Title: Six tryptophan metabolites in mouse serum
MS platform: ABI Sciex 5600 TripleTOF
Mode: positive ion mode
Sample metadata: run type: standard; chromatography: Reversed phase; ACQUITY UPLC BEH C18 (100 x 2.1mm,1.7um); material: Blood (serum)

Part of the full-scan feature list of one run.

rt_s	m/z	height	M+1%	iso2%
753	277.178	5.7e2	-	-
753	413.265	5.5e2	-	-
753	826.540	4.5e2	-	-
753	787.032	2.5e2	-	-
756	241.179	5.4e2	-	-
756	419.248	4.4e2	-	-
756	368.261	4.2e2	-	-
756	341.158	3.6e2	-	-
758	860.501	7.1e2	-	-
758	311.222	6.2e2	-	-
758	392.283	5.8e2	-	-
758	241.105	3.4e2	-	-
758	357.191	3.1e2	-	-
758	100.956	2.3e2	-	-
760	333.169	9.1e2	-	-
760	850.546	7.0e2	-	-
760	498.351	6.5e2	-	-
760	359.207	5.6e2	-	-
760	400.271	5.0e2	-	-
760	595.256	4.7e2	-	-
760	454.297	4.6e2	-	-
760	363.172	4.0e2	-	-
760	854.569	4.0e2	-	-
760	295.226	3.8e2	-	-
760	128.957	3.4e2	-	-
760	372.362	2.8e2	-	-
760	69.993	2.1e2	-	-
763	872.544	1.0e3	-	-
763	501.279	6.4e2	-	-
763	875.485	5.4e2	-	-
763	403.277	5.2e2	-	-
763	307.189	4.0e2	-	-
763	890.538	3.3e2	-	-
763	319.191	3.2e2	-	-
763	145.954	3.1e2	-	-
763	327.180	2.8e2	-	-
765	339.215	8.6e2	-	-
765	934.533	4.8e2	-	-
765	217.105	4.7e2	-	-
765	323.183	4.3e2	-	-
765	853.551	3.6e2	-	-
767	235.169	7.9e2	-	-
767	843.527	7.1e2	-	-
767	422.251	6.2e2	-	-
767	866.532	6.2e2	-	-
767	387.236	5.1e2	-	-
767	790.041	4.9e2	-	-
767	426.306	4.4e2	-	-
767	221.152	4.3e2	-	-
770	331.209	8.6e2	-	-
770	829.549	7.5e2	-	-
770	904.475	6.4e2	-	-
770	751.553	6.1e2	-	-
770	467.325	4.9e2	-	-
770	827.552	4.8e2	-	-
772	840.508	1.3e3	-	-
772	839.513	1.3e3	-	-
772	873.541	6.9e2	-	-
772	90.507	3.5e2	-	-
775	898.564	1.0e3	-	-
775	351.252	9.2e2	-	-
775	786.534	9.1e2	-	-
775	402.775	7.9e2	-	-
775	309.206	7.7e2	-	-
775	747.568	7.5e2	-	-
775	798.589	7.1e2	-	-
775	367.209	6.4e2	-	-
775	349.203	5.8e2	-	-
777	437.256	7.9e2	-	-
777	431.262	5.9e2	-	-
777	547.354	5.9e2	-	-
779	409.251	1.3e3	-	-
779	793.589	1.2e3	-	-
779	407.249	1.1e3	-	-
779	822.558	8.1e2	-	-
779	432.280	6.8e2	-	-
779	801.545	4.8e2	-	-
779	281.247	4.7e2	-	-
782	842.582	1.3e3	-	-
782	420.252	1.0e3	-	-
782	826.544	1.0e3	-	-
782	524.277	8.5e2	-	-
782	429.374	8.3e2	-	-
782	329.230	7.9e2	-	-
782	321.241	7.8e2	-	-
782	338.171	7.2e2	-	-
782	319.163	7.0e2	-	-
782	60.044	5.9e2	-	-
782	575.502	4.8e2	-	-
784	590.321	1.0e3	-	-
784	393.229	7.5e2	-	-
786	353.230	1.3e3	-	-
786	402.770	1.1e3	-	-
786	543.325	1.0e3	-	-
786	856.572	9.4e2	-	-
786	706.465	8.5e2	-	-
786	608.391	8.2e2	-	-
786	266.172	6.2e2	-	-
789	441.209	1.4e3	-	-
789	811.539	1.3e3	-	-
